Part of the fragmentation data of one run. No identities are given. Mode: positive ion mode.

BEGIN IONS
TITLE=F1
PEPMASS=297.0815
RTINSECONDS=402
283.0258 90
281.0424 84
278.1436 71
266.9894 100
266.8972 61
265.0189 49
252.1039 49
250.0025 49
231.1385 63
229.1136 61
229.0613 55
219.0912 55
166.0663 59
154.0644 47
149.0588 49
139.0757 55
137.0564 57
109.1005 55
END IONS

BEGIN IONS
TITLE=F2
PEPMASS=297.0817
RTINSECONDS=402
295.2252 42
295.1287 43
294.2739 43
283.0439 43
281.0542 100
278.2217 45
266.9962 78
263.1086 40
249.1860 45
225.0369 80
212.0690 40
209.0087 55
205.0178 43
195.0309 40
177.0408 51
143.0498 43
107.0795 48
99.0924 43
END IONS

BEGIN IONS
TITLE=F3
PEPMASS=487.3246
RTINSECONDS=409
487.3220 100
485.3077 6
416.1597 6
411.2176 6
392.2617 7
311.0492 5
305.1295 10
303.0387 9
226.9534 11
207.0535 8
199.1517 9
END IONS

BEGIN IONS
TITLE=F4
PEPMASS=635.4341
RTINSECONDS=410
635.4344 100
633.4212 16
621.2371 4
597.2286 3
534.2115 3
494.3641 3
488.0926 3
467.1500 3
439.2434 4
391.2271 2
326.0297 3
278.2216 3
274.0285 2
270.1119 3
233.1735 3
212.8409 3
124.0536 4
117.0881 3
END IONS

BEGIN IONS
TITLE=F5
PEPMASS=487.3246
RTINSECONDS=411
487.3251 100
485.3265 6
459.4854 7
441.4318 5
426.1393 10
421.8133 9
398.1546 6
365.2353 7
352.9567 9
349.6699 10
315.2157 12
296.0720 7
290.9866 8
287.0344 6
232.0969 5
227.1041 6
207.0648 6
123.0926 11
END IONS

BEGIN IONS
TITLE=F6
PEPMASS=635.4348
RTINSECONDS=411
635.4344 100
633.4242 14
632.4040 6
627.1596 4
593.3892 4
458.6932 6
392.0596 4
385.1091 5
340.2379 4
340.1920 7
339.1836 8
337.2284 5
335.1736 4
333.1711 5
278.1362 5
277.2158 4
242.0063 7
126.0603 4
END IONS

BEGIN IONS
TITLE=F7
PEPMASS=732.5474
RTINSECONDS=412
732.5538 100
715.5151 59
678.8687 41
677.2001 41
649.3413 31
640.4782 39
587.8849 36
541.3722 31
381.2516 37
336.2611 31
290.8282 29
281.8339 37
175.1332 60
171.0337 32
167.0350 44
131.0069 36
117.0893 32
89.0552 33
END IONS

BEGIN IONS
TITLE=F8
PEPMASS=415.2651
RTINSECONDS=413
415.2647 100
375.1265 8
373.1494 10
355.2506 6
351.1861 4
349.2813 12
333.1723 9
324.1678 8
315.1363 6
283.1707 11
281.7890 8
274.9424 8
269.0996 7
245.1174 8
208.8585 10
115.0730 9
END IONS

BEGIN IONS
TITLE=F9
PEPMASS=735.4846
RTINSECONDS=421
735.4863 100
733.4750 29
733.4161 12
603.9062 5
602.6534 5
581.4255 4
551.5677 4
538.4386 4
507.1590 4
464.1846 5
464.1526 5
429.1456 4
405.1938 4
373.1909 5
338.9488 4
300.1869 5
181.0461 5
155.0496 4
END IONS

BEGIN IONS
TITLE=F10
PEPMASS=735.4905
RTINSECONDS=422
735.4884 100
733.4602 18
732.5422 4
713.0997 5
612.7524 3
606.1905 4
600.1686 5
562.3650 5
499.2149 3
443.1992 3
351.1834 4
327.1776 3
313.2844 5
177.0530 3
175.1283 5
173.0126 3
157.0685 3
117.0902 4
END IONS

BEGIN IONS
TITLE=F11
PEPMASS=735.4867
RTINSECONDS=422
735.4852 100
733.4807 10
733.3820 2
732.4617 2
716.3164 2
683.2830 2
659.9216 3
644.8253 3
594.0120 2
593.2985 2
571.3922 2
551.0100 3
450.6519 2
422.2423 2
329.1978 2
297.8135 3
167.0531 2
135.1158 3
END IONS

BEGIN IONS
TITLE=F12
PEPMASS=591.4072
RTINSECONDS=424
591.4025 100
588.3790 6
579.5356 6
537.2968 5
521.2776 6
472.9144 5
469.9461 4
461.1952 6
452.7268 6
385.9509 4
364.6580 4
359.8251 4
353.1449 4
233.9862 6
228.9116 5
185.0171 5
159.1154 4
87.0790 6
END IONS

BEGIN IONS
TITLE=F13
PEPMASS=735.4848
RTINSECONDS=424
735.4873 100
733.4724 11
732.5343 4
670.8058 2
610.2296 2
581.0552 2
571.2017 2
476.6760 2
475.6949 3
443.0973 2
421.0714 3
387.2412 2
354.7800 2
313.1969 2
281.1651 3
147.0411 2
133.0711 3
97.0615 2
END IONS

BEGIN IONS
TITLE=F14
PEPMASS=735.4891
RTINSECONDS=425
735.4843 100
733.4555 5
672.5399 2
645.7064 4
581.2252 3
565.2054 3
513.1655 2
505.2908 3
437.2540 2
378.1124 4
366.8869 3
300.9677 2
282.1803 3
269.1692 3
211.0970 3
189.1249 3
179.0070 2
163.1122 3
END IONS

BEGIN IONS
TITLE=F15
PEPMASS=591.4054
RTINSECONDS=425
591.4073 100
589.3840 5
585.8978 8
575.2789 5
570.3902 7
551.8531 7
550.1311 7
535.1237 6
521.1094 10
478.9917 6
475.3637 7
423.1544 10
369.0551 9
243.0900 7
207.1384 7
194.9661 6
140.9115 9
END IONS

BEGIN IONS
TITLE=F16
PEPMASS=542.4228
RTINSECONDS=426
542.4274 73
535.1125 42
526.3865 33
499.1997 33
498.4807 100
470.6630 51
458.1871 35
454.9283 33
452.1448 49
355.0095 38
349.2616 51
346.1583 42
300.0708 47
234.1737 44
177.1472 36
175.1318 38
117.0945 75
101.0968 76
END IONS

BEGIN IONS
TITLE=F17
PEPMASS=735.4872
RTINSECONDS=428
735.4862 100
732.4859 4
718.2355 4
707.9985 5
686.2681 4
677.3729 6
625.8107 4
555.3142 4
516.6685 4
515.9381 4
488.1148 5
405.1540 4
373.0429 4
365.1628 4
275.1844 5
234.2401 8
149.0093 4
133.0974 6
END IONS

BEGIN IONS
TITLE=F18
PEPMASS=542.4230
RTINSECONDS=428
542.4197 100
540.3345 35
526.4009 44
525.4102 36
513.9679 35
498.9950 38
498.5160 36
454.9856 47
428.1214 40
415.0225 35
405.1670 51
352.2735 47
339.9283 38
311.1194 44
287.1974 36
233.1767 60
222.9705 36
121.1001 65
END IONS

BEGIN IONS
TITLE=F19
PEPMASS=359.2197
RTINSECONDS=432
359.2221 100
326.0720 3
257.9156 9
205.9154 3
178.8857 9
123.1159 4
END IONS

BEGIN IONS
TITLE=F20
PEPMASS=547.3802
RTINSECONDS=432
547.3874 100
545.3683 7
544.3498 5
533.3549 6
526.9694 7
513.3507 7
506.0509 5
444.1929 8
442.7632 12
409.2805 6
367.7917 5
282.9054 7
269.8030 8
226.0583 5
177.0510 5
162.0212 5
141.1251 5
117.9960 6
END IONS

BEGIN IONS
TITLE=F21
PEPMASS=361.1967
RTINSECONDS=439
361.1959 100
359.1805 6
358.9996 7
351.1367 6
349.0433 8
305.1202 5
303.0847 8
302.1968 9
262.1079 5
187.0149 9
END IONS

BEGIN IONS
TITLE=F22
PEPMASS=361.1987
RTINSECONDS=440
361.1974 100
359.2381 7
343.1675 7
339.1087 6
336.0808 8
320.2088 7
297.1849 6
294.9626 6
262.9275 7
247.0851 6
213.0650 6
183.9933 6
177.0662 6
166.0830 6
144.0955 6
108.0870 7
107.0837 6
102.0893 9
END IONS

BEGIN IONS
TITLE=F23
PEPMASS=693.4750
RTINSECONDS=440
693.4714 100
691.4838 16
675.8068 5
501.1788 5
493.0100 4
470.8078 6
467.2469 7
442.1829 6
432.0105 8
412.7657 10
393.0045 11
361.8516 6
348.8990 8
336.2633 6
207.1557 10
173.0735 4
132.1107 6
131.1061 8
END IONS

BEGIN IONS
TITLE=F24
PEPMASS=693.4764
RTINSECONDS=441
693.4783 100
691.4520 11
690.5339 4
620.1674 3
568.9703 3
496.6995 8
417.9973 10
341.2358 3
327.8930 3
281.0048 3
279.2274 4
257.1960 3
251.1125 3
241.1536 4
228.1081 3
200.9949 3
175.1065 4
85.0127 3
END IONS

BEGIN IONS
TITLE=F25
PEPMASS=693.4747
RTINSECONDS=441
693.4734 100
691.4485 12
691.3030 4
689.5257 3
676.2797 3
649.4183 4
519.3945 3
475.2106 3
462.9349 3
411.8935 3
401.2073 5
392.8832 3
277.1738 4
259.2071 3
220.0110 3
196.0907 3
163.1385 3
145.0097 4
END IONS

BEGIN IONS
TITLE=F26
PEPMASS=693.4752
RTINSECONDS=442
693.4745 100
691.4519 11
674.2280 3
673.1252 4
622.0262 4
603.7303 4
597.6702 6
597.3707 5
562.4608 3
559.1889 4
516.0437 4
472.7982 4
446.2200 5
380.1922 4
267.0871 6
238.1138 4
214.8863 3
133.9759 5
END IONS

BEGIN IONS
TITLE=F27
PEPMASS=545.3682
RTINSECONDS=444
545.3619 100
543.3686 29
499.2264 8
493.5487 9
444.1497 8
414.8167 10
407.6631 10
382.0986 13
374.1673 14
372.1725 10
365.1392 11
359.0691 8
222.9756 9
195.0838 8
182.9631 8
173.1112 8
168.0431 8
140.0670 8
END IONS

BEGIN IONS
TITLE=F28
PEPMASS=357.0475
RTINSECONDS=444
355.2277 38
345.0001 39
342.9953 100
342.1121 42
339.1914 41
332.1232 53
324.9824 83
322.1058 44
296.2073 44
275.2029 48
265.2299 35
264.2372 61
223.8382 39
183.0317 38
174.1359 42
137.0983 36
133.1075 55
120.0879 42
END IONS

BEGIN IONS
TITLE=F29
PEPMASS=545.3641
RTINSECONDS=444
545.3628 100
543.2932 13
507.9857 8
501.2328 14
499.2072 9
498.4979 11
488.0808 8
471.2128 14
455.3594 9
451.4858 10
449.9380 10
447.8493 14
437.1728 10
389.0211 9
317.1784 11
264.0154 13
245.0762 14
167.0783 12
END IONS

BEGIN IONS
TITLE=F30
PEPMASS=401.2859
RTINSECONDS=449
401.2859 100
399.2679 9
398.9096 7
319.3054 12
319.0967 9
283.2028 6
263.1389 8
249.0479 11
208.9463 7
202.1084 9
194.0997 11
171.0055 10
169.0306 7
151.0923 4
121.0379 8
END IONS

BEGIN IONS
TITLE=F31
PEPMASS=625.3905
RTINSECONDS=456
625.3912 100
623.3006 3
604.8104 3
559.5182 3
554.2984 4
534.6970 3
479.1539 3
455.9898 4
405.8571 3
349.9935 3
278.2307 3
278.2121 3
243.1178 3
216.0963 3
201.1049 3
200.0828 3
145.1191 5
132.0743 3
END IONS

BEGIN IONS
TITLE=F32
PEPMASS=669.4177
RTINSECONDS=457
669.4094 100
643.1320 6
642.6916 8
622.3752 7
582.0397 8
568.0573 8
547.9260 8
547.1007 7
505.3021 8
473.0475 6
454.9309 9
435.9214 9
361.2447 7
324.1728 8
323.1408 8
218.0759 8
214.1161 9
163.0239 6
END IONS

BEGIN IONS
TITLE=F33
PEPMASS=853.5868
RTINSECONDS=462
853.5870 100
808.0019 4
807.9551 4
723.1630 4
708.4751 4
572.4200 4
522.8676 3
485.1149 4
473.0211 4
466.2997 4
419.1859 3
371.1367 5
299.9349 4
271.9371 3
259.1358 5
257.1854 3
133.0984 4
117.0853 4
END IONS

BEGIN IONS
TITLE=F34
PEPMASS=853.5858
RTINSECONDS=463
853.5845 100
851.5762 2
850.6583 3
833.6624 3
807.9993 4
755.0465 3
679.6257 3
635.3552 4
580.5733 3
546.3508 3
531.3918 2
508.0955 3
507.2709 5
337.2723 3
319.9357 2
227.9290 3
213.1158 3
196.0202 3
END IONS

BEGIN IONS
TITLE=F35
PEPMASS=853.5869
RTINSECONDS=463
853.5911 100
851.5762 2
850.0566 4
808.0718 2
807.9966 6
797.1143 2
737.1776 2
701.7115 2
673.6758 2
621.4391 2
553.2604 2
440.4011 2
271.1718 2
255.1210 2
246.9193 2
233.1716 2
205.1180 2
176.1344 2
END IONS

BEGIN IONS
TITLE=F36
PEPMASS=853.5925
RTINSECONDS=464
853.5837 100
807.9910 7
702.3718 2
585.1391 2
519.2965 2
493.3829 3
490.7570 4
487.5048 2
486.8113 2
460.8826 2
411.9431 3
399.1743 3
331.1874 3
282.1327 2
239.2382 3
212.9197 3
137.9863 3
121.0613 2
END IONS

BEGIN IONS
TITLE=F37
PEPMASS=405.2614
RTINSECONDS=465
405.2600 100
380.8769 6
371.9770 7
320.0141 6
284.2522 5
271.1619 6
264.1671 7
250.9963 9
168.9252 6
123.0768 6
109.1020 12
END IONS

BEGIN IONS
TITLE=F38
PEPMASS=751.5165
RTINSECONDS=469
751.5151 100
749.5298 5
749.4837 9
733.4374 5
697.2061 4
617.2165 4
579.1115 7
517.3383 5
504.2368 4
493.1616 7
471.0017 4
469.1934 5
415.1562 4
313.2719 13
272.9283 5
206.9951 5
111.0746 4
85.0998 5
END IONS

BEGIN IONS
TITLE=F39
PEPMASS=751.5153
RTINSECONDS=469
751.5176 100
749.5182 23
707.2419 6
691.4532 8
605.1678 7
577.3723 6
526.2859 7
507.2055 6
505.2059 8
394.8482 9
345.2477 6
336.1047 8
334.2401 6
313.2701 14
282.8538 6
263.9573 6
193.1186 6
137.1310 6
END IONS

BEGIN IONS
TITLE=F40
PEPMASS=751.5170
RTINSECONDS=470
751.5157 100
749.5053 38
747.5583 13
703.8712 6
688.2289 8
653.0579 6
639.4882 9
466.0265 7
464.2221 6
390.8466 8
366.0661 6
350.2007 6
317.1213 6
258.9789 8
233.1718 7
226.0665 12
153.0925 8
133.0962 7
END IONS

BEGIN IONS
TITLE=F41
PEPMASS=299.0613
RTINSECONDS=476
299.0601 100
294.0763 7
294.0223 6
293.2660 6
285.0146 6
283.0325 20
281.0503 18
274.2690 6
270.1132 6
267.0028 9
266.0269 6
265.0188 9
257.1417 6
204.0525 6
180.9736 6
158.0249 7
157.0651 7
95.0839 8
END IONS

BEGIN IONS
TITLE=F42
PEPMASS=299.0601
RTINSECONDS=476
299.0635 100
297.2082 10
279.0912 11
274.9690 12
272.0837 14
268.0033 13
266.9956 20
264.9445 12
260.1224 10
254.0195 10
212.0253 11
206.1263 9
206.0331 9
203.1366 11
179.1087 13
162.9089 15
159.0074 10
119.0782 16
END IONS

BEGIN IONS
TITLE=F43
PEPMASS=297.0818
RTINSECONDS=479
284.0368 29
283.0272 100
282.0616 11
281.0514 59
278.0157 10
268.9797 16
267.0034 33
265.0196 44
248.9890 11
229.9865 10
225.0399 40
225.0139 9
223.0294 22
209.0166 14
208.9928 13
207.0176 9
196.9794 9
177.1230 9
END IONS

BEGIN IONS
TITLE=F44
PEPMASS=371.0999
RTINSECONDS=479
361.7901 13
357.0680 21
356.0666 21
355.0720 100
317.0700 9
303.0119 15
300.0561 9
300.0321 9
299.0661 15
285.0111 70
284.0287 9
281.0509 14
272.1245 11
268.9811 13
267.0025 10
123.0734 9
119.0864 10
91.0557 44
END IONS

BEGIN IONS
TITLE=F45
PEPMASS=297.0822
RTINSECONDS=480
297.0849 26
284.0277 21
283.0275 100
282.0490 39
281.0512 90
268.9993 11
267.9957 19
266.9987 90
265.0178 20
229.9962 12
227.0196 15
226.0379 13
225.0426 54
223.0272 14
207.0354 13
205.0135 12
83.0845 10
81.0680 9
END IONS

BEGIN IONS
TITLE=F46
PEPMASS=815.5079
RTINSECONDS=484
815.5132 100
812.5645 4
801.4601 3
729.4075 9
657.4196 3
571.1151 4
544.6387 4
489.3633 4
391.2088 3
375.1898 5
302.9558 3
275.1990 4
273.1716 5
271.1498 5
245.0124 3
213.1131 4
171.0590 4
97.0662 3
END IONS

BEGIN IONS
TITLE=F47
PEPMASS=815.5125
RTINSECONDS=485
815.5083 100
812.5763 5
812.5513 4
739.4587 4
730.4090 9
729.4075 14
669.8828 3
650.1768 3
629.9184 3
603.1570 3
435.2143 3
372.2144 3
365.2303 5
248.2048 4
227.1240 3
200.9850 4
173.0497 3
117.0888 3
END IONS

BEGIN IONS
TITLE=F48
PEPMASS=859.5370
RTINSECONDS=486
859.5400 100
856.5942 6
855.5718 5
774.4134 2
773.4371 11
604.4190 2
595.3230 2
594.6961 2
536.1752 3
505.2283 2
413.2112 3
363.2477 3
331.1771 3
276.1417 2
273.1472 3
271.1537 3
216.1062 2
215.0898 3
END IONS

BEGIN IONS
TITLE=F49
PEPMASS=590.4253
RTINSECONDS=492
590.4315 100
588.2078 32
573.3979 82
455.3235 22
447.2664 26
417.8319 27
350.7049 25
334.1895 25
291.2319 28
285.0057 21
271.1507 25
248.2113 26
247.2075 81
247.1779 29
221.1309 22
216.0918 28
208.1379 22
133.0891 27
END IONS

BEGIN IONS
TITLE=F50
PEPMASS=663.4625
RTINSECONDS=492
663.4654 100
661.4469 9
659.4893 5
596.3345 4
536.9412 5
535.3085 7
507.8754 8
505.1949 5
447.2808 6
359.1981 5
337.1793 4
317.2593 4
304.7999 5
253.9633 4
247.1404 4
184.0746 5
149.1003 4
127.1457 4
END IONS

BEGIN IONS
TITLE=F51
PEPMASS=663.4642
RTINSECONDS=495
663.4684 100
661.4241 12
660.5386 9
660.4365 19
605.1729 11
571.2507 9
566.2615 10
536.3112 8
532.2170 8
489.8170 12
463.1669 9
436.2775 7
424.1519 9
376.7181 8
298.1082 11
227.9251 7
177.1122 12
133.0876 8
END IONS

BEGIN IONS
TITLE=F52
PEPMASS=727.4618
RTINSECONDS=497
727.4637 100
723.5048 7
483.2496 7
480.1669 10
445.1454 6
439.1709 8
387.2405 11
366.2459 6
361.0758 9
353.1870 7
305.1523 9
282.9954 7
247.0996 7
199.0786 7
190.0196 8
173.0453 7
168.0400 10
99.1192 10
END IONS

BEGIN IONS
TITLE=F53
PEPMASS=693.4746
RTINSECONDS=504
693.4747 100
691.6718 2
691.1634 3
690.4761 2
685.0270 2
673.4954 2
615.9109 2
565.4179 2
518.1709 2
515.3603 2
503.1872 2
499.2711 2
385.1792 2
327.9387 2
260.9222 2
233.1807 3
117.0913 2
95.0580 2
END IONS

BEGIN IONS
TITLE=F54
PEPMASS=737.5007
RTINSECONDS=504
737.5007 100
735.5037 6
733.4939 17
733.4557 7
680.1904 6
579.2325 5
575.2047 6
566.2633 6
535.8387 6
513.8024 6
489.1360 7
483.2331 10
426.1982 5
391.1166 6
310.1649 7
196.0277 7
131.0840 8
97.9908 7
END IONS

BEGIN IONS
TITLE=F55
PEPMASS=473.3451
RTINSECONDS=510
473.3487 100
471.2942 13
470.2871 9
466.7528 9
424.8465 4
387.2541 5
351.3020 6
315.1940 4
306.8215 4
291.2174 4
283.1695 11
282.9248 8
251.1370 6
175.1307 8
159.1149 6
146.1108 6
117.0803 6
END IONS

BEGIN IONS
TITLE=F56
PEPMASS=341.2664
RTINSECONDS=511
341.2664 100
339.2098 7
312.1127 10
302.2049 5
242.0453 6
241.0136 6
214.9138 7
193.0979 5
171.0814 7
END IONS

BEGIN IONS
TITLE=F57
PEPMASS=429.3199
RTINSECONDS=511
429.3157 100
425.7670 7
403.9818 9
402.8713 6
371.1943 9
359.8342 14
331.1610 12
325.3327 8
302.1362 5
213.0786 10
160.0114 8
121.0616 6
END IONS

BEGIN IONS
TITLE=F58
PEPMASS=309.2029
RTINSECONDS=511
309.2012 100
307.1507 10
293.2913 8
268.9577 11
264.9867 16
260.9352 8
247.1204 5
247.0833 8
131.9753 6
105.0679 11
END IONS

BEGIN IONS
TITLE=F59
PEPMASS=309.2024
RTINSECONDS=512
309.2030 100
281.1701 7
277.1770 8
274.1528 6
271.1923 6
268.2164 6
267.1057 7
262.9945 11
244.1307 8
225.0321 6
218.8651 8
213.1089 6
181.1216 6
174.9749 7
168.9486 8
134.9674 7
125.0916 8
123.1051 7
END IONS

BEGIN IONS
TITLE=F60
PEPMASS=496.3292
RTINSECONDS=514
496.3289 100
494.3448 10
493.2457 6
486.1006 9
479.7849 11
456.6895 13
343.1398 8
335.9143 8
271.1556 12
236.9611 15
223.1035 11
207.9400 10
207.1380 13
164.9623 9
162.1345 8
157.0158 7
117.0902 11
93.0655 13
END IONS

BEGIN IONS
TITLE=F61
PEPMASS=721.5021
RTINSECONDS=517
721.5080 100
718.5544 2
718.4465 2
717.5467 6
711.3401 3
684.4189 2
683.4621 2
674.5060 2
624.2190 2
539.8330 3
469.0014 2
443.7043 4
443.1396 3
401.0837 2
256.1364 3
227.1318 3
117.9961 3
117.0910 3
END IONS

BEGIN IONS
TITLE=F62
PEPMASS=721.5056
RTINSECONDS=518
721.5049 100
719.4625 2
717.4393 3
700.5300 3
631.3872 2
623.6930 2
600.0809 3
586.0261 2
547.3915 2
547.0625 2
518.2421 2
491.8089 2
431.1212 2
420.2027 2
416.1714 2
383.2729 2
342.1169 2
176.1329 2
END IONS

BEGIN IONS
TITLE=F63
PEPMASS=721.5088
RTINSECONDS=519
721.5090 100
703.0302 2
701.0719 2
679.0341 2
677.2590 2
664.1612 3
623.2222 2
611.1501 2
593.4290 4
553.7222 2
520.2524 2
499.0115 2
474.3230 2
421.2418 2
411.0922 2
272.0527 3
249.9270 3
193.9888 2
END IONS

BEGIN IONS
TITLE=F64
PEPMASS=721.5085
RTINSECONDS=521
721.5077 100
719.4894 9
719.3408 5
718.5456 4
662.2465 5
646.4786 3
582.3125 4
571.1224 4
502.1462 3
452.2662 4
421.1241 3
401.2852 4
314.2071 4
299.1156 4
299.0871 4
237.0312 4
210.1205 4
170.9746 3
END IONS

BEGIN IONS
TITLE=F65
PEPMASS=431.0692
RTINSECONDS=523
428.2594 14
424.4554 8
421.2207 14
417.0338 40
416.0373 47
415.0355 93
409.1543 9
403.2656 8
345.9778 22
344.9775 100
338.0952 10
330.9322 9
315.1834 9
314.9302 12
283.8993 9
271.1275 9
267.1060 8
217.0700 8
END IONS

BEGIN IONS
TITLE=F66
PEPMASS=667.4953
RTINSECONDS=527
664.4679 7
611.2285 4
565.6043 4
476.8932 5
471.0613 4
468.1394 3
385.2277 3
379.1753 3
363.9586 4
346.2436 21
346.2116 3
345.2395 100
319.9252 4
261.1311 4
158.1077 3
101.0668 3
END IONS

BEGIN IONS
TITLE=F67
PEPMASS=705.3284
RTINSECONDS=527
703.4622 8
610.2647 13
609.2660 37
608.2648 100
549.2513 9
535.2336 14
505.2174 16
503.2068 9
476.2193 10
475.2012 17
448.2185 11
447.2067 9
445.2168 7
419.2263 7
282.1823 7
268.1798 10
254.0723 7
159.1152 9
END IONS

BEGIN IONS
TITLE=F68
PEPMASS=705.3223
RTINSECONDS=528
609.2641 71
608.2604 100
551.3056 12
535.2273 49
530.3503 12
508.2498 11
475.2059 24
474.2519 12
462.1991 13
448.2203 18
447.2154 21
431.1849 26
401.1311 13
369.0374 10
299.1302 12
233.0038 11
197.0741 15
81.0693 16
END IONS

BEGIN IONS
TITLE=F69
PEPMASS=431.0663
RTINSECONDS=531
431.0724 11
417.0324 18
416.0387 68
415.2934 7
415.0339 100
399.0049 7
372.8980 7
362.9865 12
346.9786 9
345.9745 21
344.9755 32
326.9602 15
324.2027 8
311.2922 66
285.8791 7
207.1818 7
148.9952 8
91.0570 9
END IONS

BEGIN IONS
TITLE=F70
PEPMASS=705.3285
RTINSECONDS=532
610.2665 18
609.2626 29
608.2600 100
607.2517 7
550.3440 7
549.2439 13
537.2345 7
536.2388 11
535.2266 14
535.1392 7
507.2530 8
503.2057 7
476.2097 11
475.2172 11
447.2150 14
403.1803 8
385.1214 9
340.1772 6
END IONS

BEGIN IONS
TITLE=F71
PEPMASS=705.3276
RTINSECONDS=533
703.4652 20
609.2747 20
608.2629 100
561.7120 12
535.2343 18
531.2616 30
530.7493 14
514.0220 14
476.1850 15
475.2138 20
447.2122 14
438.6860 16
436.9326 14
417.1809 13
371.1279 13
296.1255 13
273.1133 11
249.1028 16
END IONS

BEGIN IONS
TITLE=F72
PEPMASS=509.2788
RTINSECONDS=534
509.2837 100
468.6698 3
453.2170 15
443.8003 3
405.1433 5
399.3393 3
376.1776 3
363.1976 2
339.2900 2
320.1223 4
311.2420 3
307.1133 3
293.2377 2
282.0600 2
260.0233 2
242.1529 4
176.9839 4
168.9819 6
END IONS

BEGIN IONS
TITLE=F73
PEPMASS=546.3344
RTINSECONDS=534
514.1321 6
509.2791 19
488.2980 11
487.3842 7
487.2937 100
433.2514 9
432.2363 13
431.2273 22
376.1761 12
375.1754 63
319.1060 34
317.2064 8
297.1316 7
282.0585 6
263.0442 42
245.0558 7
227.0533 8
165.0706 6
END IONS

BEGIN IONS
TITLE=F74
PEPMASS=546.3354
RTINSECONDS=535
509.2765 17
488.3040 28
487.2966 66
456.2501 7
432.2391 10
431.2292 25
431.1243 6
376.1750 14
375.1732 100
375.1352 6
325.2595 6
319.1097 23
313.8380 6
302.2739 10
263.0477 58
245.0346 6
133.0816 10
103.0535 6
END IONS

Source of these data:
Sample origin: Citrus sinensis
Instrument: maXis 4G
Preparation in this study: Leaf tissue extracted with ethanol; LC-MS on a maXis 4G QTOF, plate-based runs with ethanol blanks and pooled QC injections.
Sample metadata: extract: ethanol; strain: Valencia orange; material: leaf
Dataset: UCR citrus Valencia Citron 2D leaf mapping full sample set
